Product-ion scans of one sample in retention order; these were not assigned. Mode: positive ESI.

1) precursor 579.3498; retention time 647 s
(579.3488 1000), (539.4039 303), (351.1980 131), (203.0702 111), (523.3729 111), (327.0962 108), (247.2447 106), (256.9748 106), (328.0352 106), (97.0985 103), (121.1034 103), (245.0118 103), (457.1533 103), (225.0825 97), (252.8765 97), (308.2640 97), (383.6845 97), (466.1049 97), (153.1699 95), (229.0723 95), (577.4650 95), (199.0482 93)

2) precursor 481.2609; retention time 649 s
(481.2619 1000), (184.8886 188), (254.1018 146), (172.0947 122), (291.3046 92), (461.4328 92), (463.4688 88), (244.2622 84), (97.0631 82), (271.0423 82), (253.9562 81), (379.1614 79), (208.0230 77), (309.2661 75), (113.0934 72), (219.2102 72), (191.0036 71), (347.0933 71), (121.1033 70), (442.2855 70), (154.1676 68), (343.2199 68)

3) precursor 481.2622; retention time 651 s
(481.2612 1000), (465.4627 184), (225.1385 151), (461.4341 137), (135.1147 129), (254.1068 126), (137.0300 105), (184.8906 103), (260.1320 92), (109.0963 91), (133.1070 91), (476.5078 91), (127.1083 88), (130.8852 88), (167.0837 88), (123.1239 87), (224.0988 86), (300.1746 86), (221.1418 84), (127.1284 83), (310.9773 83), (334.3285 83)

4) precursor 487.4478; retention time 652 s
(487.4476 1000), (351.2496 149), (121.0997 132), (321.2371 116), (172.0966 110), (111.0820 91), (329.1698 88), (317.2522 78), (254.1051 77), (467.4528 76), (189.1263 72), (122.0699 70), (397.3099 70), (445.2753 68), (131.0925 67), (269.7542 67), (431.4708 67), (141.0924 66), (143.1043 66), (186.1123 66), (209.1282 66), (128.9550 65)

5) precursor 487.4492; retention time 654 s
(487.4501 1000), (485.4232 155), (485.3607 153), (351.2460 129), (254.0998 102), (443.3718 99), (350.8778 95), (235.2296 90), (276.1158 88), (99.0415 87), (147.1513 86), (179.1047 86), (114.0495 83), (267.1006 83), (445.4010 81), (322.1643 80), (182.8995 79), (395.1818 79), (446.4807 79), (137.1351 77), (163.1558 77), (316.8032 77)

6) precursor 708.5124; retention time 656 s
(607.3920 1000), (551.3268 842), (495.2675 733), (552.3370 727), (608.3934 691), (496.2728 508), (663.4527 492), (439.1959 341), (664.4568 306), (553.3337 304), (615.5443 199), (440.2047 197), (497.2751 179), (367.1856 166), (504.1397 166), (401.2308 160), (607.5270 158), (327.2293 151), (291.2406 149), (345.2003 149), (309.9346 147), (172.0967 144)

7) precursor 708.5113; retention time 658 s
(607.3889 1000), (551.3286 978), (663.4520 908), (495.2681 774), (496.2729 658), (552.3334 633), (608.3973 387), (664.4546 273), (324.3120 239), (426.0993 224), (706.4814 192), (570.4142 186), (665.4619 177), (578.1024 163), (570.3025 159), (149.1374 157), (284.8070 157), (439.2034 157), (440.2146 152), (319.2629 150), (359.2184 145), (200.2416 143)

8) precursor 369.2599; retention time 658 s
(369.2611 1000), (328.2215 164), (155.9943 113), (192.0156 110), (267.0121 98), (131.0809 93), (189.1261 91), (178.1398 88), (184.1296 88), (209.0876 88), (335.0449 87), (237.1565 83), (324.8916 80), (317.8716 77), (95.0834 76), (177.0052 76), (233.0814 73), (303.2164 73), (367.2254 73), (172.1004 72), (257.2418 72), (184.8853 70)

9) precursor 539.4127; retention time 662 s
(175.0139 1000), (282.2792 301), (536.6118 277), (183.1762 257), (200.9493 238), (193.0271 216), (172.1012 158), (537.4326 147), (173.1034 143), (284.2898 136), (343.2083 134), (539.4098 128), (222.9193 125), (503.4809 125), (152.1528 115), (123.1175 112), (231.0347 112), (289.2085 112), (299.3008 112), (312.8278 112), (91.0566 110), (141.0687 110)

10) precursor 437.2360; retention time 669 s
(437.2351 1000), (184.8889 163), (185.8871 137), (149.0228 111), (125.1349 109), (199.0253 107), (144.0019 103), (195.9553 99), (169.1161 96), (314.1650 96), (332.8148 93), (243.0922 90), (150.9634 89), (146.9123 88), (145.0126 86), (371.1720 86), (155.1440 85), (117.9585 83), (162.1363 82), (333.1667 82), (393.3651 82), (137.1301 81)

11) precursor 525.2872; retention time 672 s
(525.2860 1000), (523.5999 212), (523.4401 195), (163.1503 126), (228.2122 100), (226.0313 96), (198.9945 92), (485.4624 91), (242.8505 84), (128.1098 80), (175.9974 80), (185.1128 80), (225.2848 80), (504.4912 80), (375.4043 78), (459.4204 78), (479.2457 78), (319.1490 76), (202.9084 75), (214.1190 75), (292.1599 75), (522.5935 75)

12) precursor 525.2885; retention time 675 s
(525.2874 1000), (252.8774 164), (523.6027 161), (172.0947 157), (209.0505 127), (450.2124 115), (355.8987 104), (168.0202 101), (240.0909 98), (137.1463 96), (193.0111 96), (308.9824 96), (133.0500 95), (167.1787 94), (297.9882 94), (300.7809 91), (142.9754 89), (294.8192 89), (304.9772 89), (247.1064 86), (315.2226 86), (271.1072 85)

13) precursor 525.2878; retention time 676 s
(525.2859 1000), (184.8884 156), (175.0072 103), (302.9499 90), (522.5973 90), (177.1647 83), (395.0859 77), (459.4352 77), (460.3666 76), (179.0298 74), (523.6218 74), (162.9472 73), (167.0838 73), (207.0377 70), (459.7783 70), (486.9657 70), (109.0980 69), (331.1839 69), (396.1653 69), (121.0988 67), (262.8128 67), (409.2728 67)

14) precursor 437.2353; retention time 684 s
(437.2353 1000), (173.0144 133), (287.2036 103), (270.1396 94), (184.8907 93), (349.7831 86), (271.8477 82), (93.0553 79), (172.9883 79), (194.0096 79), (213.1138 77), (229.9662 77), (391.7740 77), (173.0995 76), (243.1201 76), (154.1231 72), (198.0254 72), (207.2065 72), (122.9741 71), (140.9813 71), (252.8674 71), (255.0849 69)

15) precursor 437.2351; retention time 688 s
(437.2343 1000), (184.8827 316), (209.0835 140), (201.0069 127), (116.9868 126), (158.0765 126), (300.8290 126), (313.1655 117), (333.1769 117), (185.0156 115), (99.9664 113), (319.8127 113), (384.7194 113), (422.3070 113), (355.2050 111), (355.7522 109), (191.8859 108), (201.0294 108), (328.9381 108), (410.7776 108), (245.1478 106), (314.8025 106)

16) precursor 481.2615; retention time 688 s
(481.2595 1000), (225.1412 101), (293.8130 98), (329.0103 95), (193.8404 94), (385.9056 92), (188.1512 91), (225.0339 89), (229.0804 89), (436.7626 86), (384.7776 85), (254.1024 83), (386.3391 83), (172.0976 82), (223.1325 82), (150.1290 80), (184.8833 80), (252.8670 80), (295.0818 79), (317.8358 79), (279.2282 77), (339.8095 77)

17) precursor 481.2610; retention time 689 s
(481.2596 1000), (416.7174 106), (233.9683 95), (160.9512 90), (213.0439 90), (264.8304 83), (148.1289 81), (329.8186 80), (385.9684 80), (354.8532 78), (358.3743 78), (133.1027 76), (137.1276 76), (479.4932 76), (145.0125 75), (262.9479 74), (380.8384 74), (425.8728 74), (435.3641 74), (184.8850 73), (266.8788 73), (345.2139 73)

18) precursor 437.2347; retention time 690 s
(437.2331 1000), (158.9902 160), (233.1936 108), (330.1581 108), (212.0962 106), (130.0836 100), (365.8942 97), (373.0428 97), (175.9810 95), (253.0790 95), (295.1538 95), (406.6708 95), (302.0233 93), (133.9319 89), (295.2912 88), (170.9918 85), (366.7946 81), (116.9718 80), (207.9796 80), (184.8893 78), (206.9345 78), (231.0313 78)

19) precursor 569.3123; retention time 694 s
(569.3096 1000), (275.0918 142), (350.7797 130), (276.9345 117), (134.9552 116), (201.0352 116), (364.8720 116), (426.8332 116), (378.8742 114), (414.8448 114), (188.0095 112), (109.1025 107), (264.2776 107), (382.0846 107), (439.9299 107), (385.0784 105), (170.9886 103), (214.9135 103), (359.7905 103), (453.8342 103), (174.8992 101), (282.9041 101)

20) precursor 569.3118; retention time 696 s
(569.3134 1000), (482.7017 138), (519.1229 127), (235.1218 118), (148.9889 115), (310.8472 115), (467.0690 115), (322.8235 108), (450.8153 108), (509.0948 108), (197.8768 104), (269.9986 102), (273.1925 101), (339.0953 101), (381.0437 101), (413.1336 101), (497.2256 101), (296.3397 99), (389.8870 99), (522.9752 99), (133.1003 97), (250.8889 97)

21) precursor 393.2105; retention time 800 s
(393.2111 1000), (327.1678 158), (163.0287 123), (245.8992 117), (329.2565 106), (354.8204 104), (268.1637 101), (134.0564 98), (277.9285 98), (333.2433 95), (131.0880 91), (254.1021 91), (152.0279 89), (158.9981 89), (279.0929 89), (285.1687 89), (191.0201 88), (277.0874 88), (327.2253 88), (158.0795 84), (235.8883 84), (331.2209 84)

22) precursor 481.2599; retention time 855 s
(481.2608 1000), (172.0975 354), (254.0996 190), (121.1010 137), (255.1057 137), (249.0447 131), (306.9456 129), (281.0686 127), (288.1645 127), (347.0487 127), (455.2358 127), (124.9994 125), (141.0002 125), (248.9788 123), (282.1227 123), (285.1390 123), (287.1632 123), (393.2037 123), (194.9382 121), (214.0114 121), (249.1074 121), (324.2939 121)

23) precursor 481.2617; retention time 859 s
(481.2608 1000), (172.0946 195), (268.1169 167), (479.2411 155), (341.1561 146), (252.2608 137), (332.3398 129), (348.0341 129), (409.1883 129), (334.1650 127), (376.1657 127), (261.1525 125), (358.1901 125), (373.7883 124), (186.1066 118), (214.0084 112), (255.1674 112), (263.1943 110), (381.1530 110), (197.0921 109), (425.1022 109), (173.0984 107)

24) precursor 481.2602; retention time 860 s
(481.2610 1000), (172.0920 251), (254.0972 176), (158.0819 123), (315.1751 120), (237.8645 116), (264.9604 113), (303.0888 104), (435.2777 104), (181.0115 103), (235.1304 103), (266.9865 101), (455.2293 101), (240.0831 99), (286.1167 99), (58.9345 97), (167.0017 97), (287.8948 96), (184.8858 94), (246.9537 94), (146.9316 92), (190.8030 92)

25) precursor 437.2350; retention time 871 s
(437.2338 1000), (162.9955 195), (183.0523 113), (283.1954 108), (115.8629 106), (394.2329 103), (115.0577 100), (140.9836 100), (278.2065 98), (107.0846 97), (353.2453 97), (227.1444 95), (277.1830 95), (358.1075 94), (164.9452 92), (263.1932 92), (227.1024 90), (294.1134 90), (321.2475 89), (393.2626 89), (275.2306 87), (298.9294 87)

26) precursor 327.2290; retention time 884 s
(327.2298 1000), (157.1036 112), (115.0555 109), (302.1859 107), (46.0109 106), (256.7288 106), (195.8996 103), (137.1370 101), (215.8928 98), (225.0431 95), (99.9612 92), (263.8869 92), (289.2046 91), (248.9975 88), (261.8894 88), (107.0896 83), (243.8802 82), (253.2341 82), (277.3186 82), (170.9627 81), (232.8721 81), (325.2111 81)

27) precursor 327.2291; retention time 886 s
(327.2300 1000), (222.8658 164), (220.8850 100), (212.8731 84), (121.0114 80), (251.9107 79), (167.1122 77), (235.9114 77), (170.9889 75), (178.0843 75), (228.8975 75), (243.0366 75), (285.1491 75), (313.7285 74), (156.9792 69), (161.1407 69), (217.8907 69), (196.2004 68), (187.0245 67), (215.8854 67), (243.0723 67), (281.2887 67)

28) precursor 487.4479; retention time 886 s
(487.4488 1000), (485.4347 111), (215.0363 109), (445.3896 99), (321.2121 92), (383.2674 88), (167.0069 86), (485.4042 85), (66.0680 84), (433.3886 83), (423.3749 80), (351.2459 78), (213.0588 76), (214.7945 76), (297.2068 75), (422.2304 75), (485.3649 75), (97.0631 74), (203.0218 73), (440.3407 73), (176.9746 70), (126.0638 69)

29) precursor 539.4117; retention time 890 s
(175.0145 1000), (539.4056 197), (176.0176 121), (482.2801 121), (301.1461 112), (222.9700 111), (230.2803 106), (151.1470 105), (281.2791 101), (252.8751 99), (171.0411 98), (371.2140 96), (172.0956 94), (175.1785 94), (247.2540 94), (222.0864 92), (343.1461 92), (536.6041 92), (362.3488 91), (430.2334 91), (282.2761 88), (286.9717 88)

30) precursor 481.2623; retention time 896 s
(481.2605 1000), (343.2282 109), (466.4658 76), (155.1489 73), (193.1632 72), (335.8242 65), (109.1016 63), (135.1147 63), (138.1422 63), (149.1324 62), (309.1783 62), (275.2767 60), (355.0895 60), (379.0487 60), (178.9925 59), (300.8433 59), (335.3508 59), (355.8990 59), (184.9046 58), (221.0473 58), (239.2318 58), (367.3522 58)

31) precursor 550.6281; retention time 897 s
(550.6277 1000), (282.2762 94), (481.2640 78), (135.1217 74), (172.1209 64), (477.4478 62), (261.1815 61), (342.8730 58), (151.1540 57), (124.0831 55), (333.1086 55), (165.1648 54), (235.2442 53), (204.1930 50), (505.3223 50), (199.1543 49), (264.2619 49), (518.5040 49), (337.2500 48), (344.2158 48), (517.5038 47), (203.2398 46)

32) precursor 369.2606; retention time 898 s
(369.2612 1000), (189.0113 232), (184.8897 189), (133.1005 169), (257.2642 132), (145.1227 128), (143.0207 122), (111.1154 117), (133.9757 117), (123.0865 115), (367.2303 115), (163.9943 114), (181.0488 114), (178.9792 110), (167.0119 106), (182.8936 106), (319.2980 106), (327.2318 106), (178.1611 104), (328.2360 104), (95.9363 103), (173.1294 101)

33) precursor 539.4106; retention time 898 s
(175.0144 1000), (536.6127 217), (299.3039 203), (256.2672 190), (185.8871 188), (539.4045 178), (282.2755 167), (207.1349 154), (193.0279 152), (171.0018 136), (233.0845 136), (270.9503 136), (501.4996 132), (181.1157 130), (357.1977 129), (258.1034 127), (358.2052 125), (467.2374 125), (97.0983 123), (202.0484 123), (223.1744 123), (475.1801 123)

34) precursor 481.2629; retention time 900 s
(481.2623 1000), (461.4267 208), (109.1011 165), (125.0992 115), (196.8214 112), (296.8979 112), (155.1363 110), (186.0956 105), (184.8846 102), (345.2027 102), (111.0818 101), (170.9730 99), (199.0362 97), (344.2223 97), (113.0979 96), (225.1404 96), (435.4096 96), (479.2498 94), (476.2992 93), (99.0787 91), (253.2529 91), (469.4135 91)

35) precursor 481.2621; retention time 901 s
(481.2619 1000), (184.8882 175), (343.2256 175), (461.4288 167), (466.4695 119), (95.0849 116), (93.0726 109), (417.4689 108), (421.3647 103), (123.1174 102), (441.3658 101), (107.0876 96), (172.1016 95), (186.1113 95), (265.2352 95), (207.0234 92), (433.3951 92), (331.1415 91), (357.3405 91), (435.2733 91), (169.0294 89), (253.0759 89)

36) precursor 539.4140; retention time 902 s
(175.0154 1000), (536.6001 184), (282.2774 175), (523.2494 171), (242.8468 153), (287.1684 141), (283.2343 139), (135.0109 134), (184.0543 132), (410.2148 132), (348.7840 128), (381.2776 123), (149.1665 121), (211.0615 119), (176.9640 118), (346.8822 116), (298.0436 114), (536.7075 112), (213.1052 111), (537.4456 111), (266.9962 109), (390.3749 109)

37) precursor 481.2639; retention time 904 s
(481.2613 1000), (257.0416 105), (145.0272 91), (230.2530 90), (135.1173 89), (251.1166 89), (125.1307 87), (251.0788 86), (369.4322 86), (401.4336 86), (386.2467 84), (174.1015 80), (315.0258 80), (477.7767 80), (121.0640 78), (155.1863 78), (211.2032 78), (225.1360 78), (275.1288 78), (383.3690 78), (172.0956 76), (177.1758 75)

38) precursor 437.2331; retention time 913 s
(437.2343 1000), (184.8865 163), (173.0111 159), (187.0048 149), (183.0491 138), (189.0050 118), (313.1671 111), (158.9943 110), (350.1837 110), (268.0941 106), (331.1684 106), (315.1663 103), (184.9825 101), (177.0042 98), (130.9964 97), (373.1918 96), (209.0843 94), (176.9845 91), (135.1213 90), (145.0201 89), (395.2389 88), (105.0707 86)

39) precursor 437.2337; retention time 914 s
(437.2354 1000), (184.8876 163), (252.8757 157), (199.0240 126), (185.8904 118), (164.9195 113), (173.0092 113), (203.0242 113), (158.9943 105), (108.0895 91), (349.2029 87), (385.1017 87), (136.9880 86), (189.0248 85), (109.1025 81), (188.0313 81), (245.0670 81), (157.0112 77), (142.9992 76), (231.0947 76), (253.9398 76), (397.3051 75)

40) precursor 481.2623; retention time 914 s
(481.2604 1000), (465.4705 120), (254.0963 111), (192.0072 105), (187.0486 103), (115.1130 102), (408.1796 99), (451.3095 97), (472.5281 97), (178.9418 95), (219.0420 95), (155.1388 94), (184.8990 94), (283.1382 92), (297.8302 92), (184.8773 90), (479.4865 90), (165.1672 87), (185.9980 87), (250.9174 87), (367.0128 87), (433.2719 87)

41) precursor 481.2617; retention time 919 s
(481.2629 1000), (172.0979 87), (233.9017 80), (206.2063 74), (123.1229 66), (148.9868 62), (176.0264 62), (479.5244 57), (185.8872 55), (142.0857 53), (170.9993 53), (283.8783 52), (160.9842 51), (277.1500 50), (137.1325 49), (185.1291 48), (303.2998 48), (377.7462 48), (149.1300 47), (183.1734 47), (197.0365 47), (346.7932 47)

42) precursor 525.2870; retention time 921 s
(525.2854 1000), (184.8928 197), (522.5928 114), (523.4461 108), (220.0522 106), (276.0024 106), (149.1370 100), (161.1176 100), (319.8037 97), (379.1024 97), (95.0834 94), (357.8287 94), (191.0306 93), (232.7536 93), (251.2419 93), (315.1872 91), (348.7833 90), (229.0685 88), (238.8768 88), (252.8676 88), (214.0489 87), (324.7875 86)

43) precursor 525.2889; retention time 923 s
(525.2876 1000), (387.7368 124), (133.0962 115), (95.0837 113), (367.9515 113), (166.8761 110), (249.1110 110), (231.8939 108), (173.1037 105), (131.0676 103), (253.0482 103), (260.8353 103), (172.1217 102), (428.7176 100), (170.9944 98), (270.8856 98), (360.8595 98), (341.1937 97), (284.8207 95), (468.7737 95), (482.2889 95), (379.2276 93)

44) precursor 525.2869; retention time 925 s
(525.2899 1000), (238.9207 103), (351.0342 95), (410.8115 95), (230.0723 82), (347.7311 80), (178.9611 79), (243.8806 79), (346.9753 79), (391.7356 79), (394.6879 79), (341.2228 78), (369.0505 75), (162.9045 74), (187.0493 74), (249.1174 74), (411.6943 74), (513.0155 73), (142.9997 72), (144.9890 72), (256.0357 72), (423.2366 72)

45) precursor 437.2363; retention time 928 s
(437.2362 1000), (305.1793 101), (184.8859 98), (378.2099 89), (146.9751 88), (101.9527 85), (164.0888 85), (349.9471 84), (349.7873 83), (164.1601 81), (394.7823 77), (435.2303 77), (309.9937 75), (226.9949 71), (333.7007 71), (331.1754 70), (175.0206 68), (346.2311 68), (373.3778 67), (239.1263 66), (325.7957 65), (258.8388 64)

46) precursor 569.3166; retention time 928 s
(569.3137 1000), (173.0983 214), (461.6989 136), (467.2338 135), (389.2174 129), (436.8927 127), (512.6953 124), (364.8350 120), (282.3105 118), (346.7084 116), (176.9747 114), (321.0484 114), (488.7094 114), (271.0391 111), (200.1967 109), (249.9115 103), (450.9941 103), (457.7608 103), (493.0385 103), (161.9670 100), (226.9478 100), (116.9504 98)

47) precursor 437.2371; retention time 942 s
(437.2358 1000), (250.9388 135), (433.1356 128), (252.8641 126), (267.9028 126), (189.0495 121), (194.0066 119), (341.1707 119), (419.2656 119), (199.9629 116), (208.1057 116), (306.0404 116), (65.9516 114), (242.9742 114), (390.9990 114), (197.0363 112), (227.8818 112), (388.8088 112), (201.8675 110), (231.1069 110), (278.2097 110), (343.1120 110)

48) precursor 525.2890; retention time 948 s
(525.2882 1000), (322.6958 172), (355.2009 160), (406.7214 151), (409.8886 148), (399.0193 139), (424.7707 134), (320.8808 127), (441.1176 126), (445.8122 126), (369.9019 122), (396.2881 122), (249.9301 121), (135.0039 119), (361.3386 117), (391.8332 117), (489.4607 117), (248.8660 115), (262.0884 115), (188.9131 112), (214.9211 112), (400.2670 112)

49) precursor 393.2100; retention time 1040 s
(393.2097 1000), (150.0252 109), (149.0229 82), (311.1793 68), (307.1354 60), (140.0669 60), (212.0499 59), (301.9025 57), (173.0116 54), (191.9494 48), (307.1960 48), (327.1671 48), (345.3026 48), (365.8524 48), (223.0584 46), (252.0713 46), (258.8319 46), (287.0385 46), (309.1457 46), (83.1117 45), (251.9640 45), (179.0350 44)

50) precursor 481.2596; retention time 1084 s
(481.2624 1000), (267.1848 148), (224.1081 136), (257.1466 135), (267.9586 133), (233.8594 127), (269.0759 127), (103.9474 123), (215.0248 121), (308.1485 121), (172.0953 119), (404.1063 119), (181.1587 117), (143.0376 112), (148.1075 110), (217.0964 110), (346.8380 110), (386.8445 110), (266.1720 108), (333.2469 108), (302.8640 104), (411.1132 104)

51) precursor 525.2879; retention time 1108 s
(525.2888 1000), (301.1372 183), (130.0887 113), (231.1379 113), (250.1318 109), (274.9873 109), (323.1501 108), (123.1133 99), (325.2690 99), (172.1001 98), (204.1851 98), (214.0294 98), (336.1894 98), (278.8907 95), (331.2184 95), (507.3091 95), (262.9263 93), (327.1790 93), (207.0754 90), (391.0947 90), (409.2659 86), (184.8951 85)

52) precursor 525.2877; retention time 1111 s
(525.2888 1000), (302.1483 258), (172.0935 164), (205.0804 153), (123.0865 145), (523.4541 138), (315.1892 128), (125.0973 126), (245.0955 123), (358.8530 121), (246.9850 115), (277.1502 115), (481.1017 115), (301.1367 113), (291.1553 111), (245.0115 110), (326.9664 108), (392.2664 106), (435.0912 105), (331.7715 103), (97.0690 99), (166.1680 99)

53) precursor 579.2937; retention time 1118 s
(301.1401 1000), (302.1470 199), (172.0981 149), (333.2361 103), (330.8961 98), (212.0851 97), (158.9630 79), (184.9076 76), (287.1198 75), (347.3380 68), (114.0897 67), (152.1333 67), (254.9721 67), (252.8773 65), (441.0366 63), (471.4843 63), (330.6539 62), (218.1991 61), (301.2157 61), (319.1451 61), (197.0786 60), (303.1525 60)

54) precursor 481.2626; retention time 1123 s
(481.2621 1000), (465.4641 112), (462.4426 110), (184.8914 104), (461.4269 103), (120.9896 94), (236.8816 90), (132.9884 89), (479.2932 89), (137.1327 87), (197.0814 87), (313.1868 87), (170.9995 86), (348.8957 86), (219.1397 84), (343.2209 84), (205.1660 83), (253.2631 83), (324.9640 80), (58.0346 79), (279.2723 79), (191.1795 77)

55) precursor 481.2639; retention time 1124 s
(481.2647 1000), (461.4255 208), (465.4631 168), (478.3139 140), (343.2221 136), (148.9870 109), (158.0846 108), (255.1107 102), (167.1817 96), (467.4875 95), (248.9007 92), (295.1272 92), (455.8322 92), (244.2717 90), (200.0842 89), (243.0926 86), (206.2180 84), (257.1148 84), (132.9838 83), (295.2570 83), (373.2742 83), (479.5119 83)

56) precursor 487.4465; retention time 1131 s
(487.4461 1000), (459.2191 109), (133.0819 96), (373.2365 96), (315.1304 94), (249.9012 92), (290.2597 92), (114.0978 89), (163.1459 89), (351.2565 89), (413.4204 89), (265.0922 88), (172.0932 86), (213.1104 85), (301.1286 85), (372.1829 84), (193.1905 81), (385.2536 81), (116.0682 80), (159.1128 80), (418.0530 80), (175.0779 78)

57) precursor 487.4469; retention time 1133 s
(487.4463 1000), (172.0957 131), (444.3649 92), (147.1219 84), (158.9577 84), (291.1922 84), (485.4302 84), (146.9122 79), (208.1230 78), (254.0969 78), (464.1872 76), (187.1439 75), (242.8504 73), (181.1290 72), (485.3813 72), (325.2177 70), (443.3054 70), (311.2929 69), (257.1685 68), (323.3063 68), (97.0297 67), (173.0980 67)

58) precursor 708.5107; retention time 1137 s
(551.3317 1000), (607.3876 680), (495.2649 482), (663.4526 476), (552.3287 438), (608.3948 388), (496.2694 330), (664.4511 290), (439.1991 198), (240.0829 175), (158.0793 171), (705.5147 142), (399.1302 140), (135.1101 134), (488.4758 132), (254.1524 129), (226.9470 125), (431.2474 125), (495.3305 125), (550.2007 125), (553.3304 125), (172.0874 123)

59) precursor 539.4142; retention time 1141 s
(175.0156 1000), (184.8886 239), (539.4086 201), (537.6207 198), (282.2885 158), (537.4665 133), (537.3457 126), (503.4805 124), (179.1844 119), (409.2937 119), (341.1458 115), (311.1534 112), (476.5002 110), (484.5395 110), (193.0264 108), (332.8154 108), (249.0733 107), (351.7307 107), (523.2681 107), (185.1293 105), (419.4824 105), (157.1064 102)

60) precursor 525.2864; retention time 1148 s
(525.2866 1000), (184.8890 112), (252.8747 103), (302.1407 89), (523.4367 70), (523.3971 65), (242.8564 64), (207.2091 59), (382.3333 59), (384.2130 59), (250.0366 56), (258.1255 56), (320.8554 56), (491.4365 56), (132.0773 56), (178.9977 55), (256.0602 55), (296.1176 55), (343.1855 55), (388.8401 54), (165.0523 53), (196.1833 53)

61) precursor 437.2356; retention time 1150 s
(437.2338 1000), (435.2177 197), (184.8873 158), (313.1638 138), (369.2075 122), (257.1067 113), (174.9953 107), (149.0238 102), (112.0477 98), (178.9978 96), (170.9965 94), (93.0649 91), (188.0315 90), (141.0214 89), (156.9715 89), (112.9923 87), (145.0150 87), (325.3469 86), (151.0318 84), (212.0269 83), (389.4363 83), (155.0325 82)

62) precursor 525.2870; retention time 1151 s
(525.2881 1000), (523.4494 169), (301.1403 122), (481.4483 116), (184.8886 113), (481.5467 95), (522.6047 92), (119.0861 85), (157.0042 83), (443.1222 82), (114.0536 81), (119.8662 81), (308.8049 78), (483.4286 78), (169.0270 76), (179.1790 76), (195.1189 76), (253.9056 74), (381.3357 74), (147.1221 73), (315.1986 72), (388.2141 72)

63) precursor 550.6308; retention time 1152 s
(550.6260 1000), (481.2592 154), (133.0663 126), (505.4987 115), (181.1588 103), (209.1053 103), (189.0499 101), (267.0971 95), (345.9908 95), (394.2769 95), (177.1255 94), (179.1045 94), (321.2943 94), (348.1571 91), (192.1757 89), (91.0529 88), (95.0856 88), (123.0404 88), (371.2250 88), (481.3301 88), (294.1309 86), (299.3286 86)

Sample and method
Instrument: maXis
Sample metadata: run type: blank
Data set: Cave Bacteria Metabolic Profiling
